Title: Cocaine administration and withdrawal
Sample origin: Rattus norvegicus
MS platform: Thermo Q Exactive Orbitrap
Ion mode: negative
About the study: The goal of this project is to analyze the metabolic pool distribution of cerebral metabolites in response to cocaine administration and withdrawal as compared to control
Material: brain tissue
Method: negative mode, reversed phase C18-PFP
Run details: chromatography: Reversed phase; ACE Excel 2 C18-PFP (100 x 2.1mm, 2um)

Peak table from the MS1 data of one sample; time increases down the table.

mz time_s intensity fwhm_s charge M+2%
462.9 40 1.4e4 4 - -
655.0 40 1.3e4 4 - -
203.0 40 1.3e4 3 - -
403.0 41 5.4e4 2 - -
149.1 41 4.6e4 3 - -
131.0 41 4.5e4 5 - -
331.3 41 4.1e4 2 - -
394.9 41 3.8e4 3 - -
393.2 41 3.8e4 4 - -
358.1 41 3.5e4 5 - -
443.1 41 3.3e4 2 1 -
951.1 41 2.9e4 2 - -
171.0 41 2.9e4 2 - -
400.0 41 2.7e4 6 - -
348.0 41 2.3e4 5 - -
889.7 41 2.3e4 5 - -
713.0 41 2.2e4 2 - -
336.9 41 2.1e4 2 - -
752.0 41 2.0e4 2 - -
226.0 41 1.9e4 2 - -
744.0 41 1.9e4 4 - -
516.9 41 1.7e4 3 - -
960.7 41 1.7e4 3 - -
913.4 41 1.7e4 3 - -
524.1 41 1.7e4 4 - -
907.8 41 1.6e4 4 - -
620.8 41 1.6e4 4 - -
752.9 41 1.6e4 2 - -
551.9 41 1.5e4 4 - -
973.0 41 1.5e4 4 - -
723.9 41 1.4e4 4 - -
93.1 41 5.4e4 2 - -
280.1 41 5.2e4 2 - -
262.9 41 4.5e4 3 1 -
324.0 41 3.5e4 4 - -
411.1 41 3.5e4 1 - -
285.0 41 2.8e4 3 - -
317.1 41 2.5e4 5 - -
621.9 41 2.4e4 4 - -
277.1 41 2.4e4 4 - -
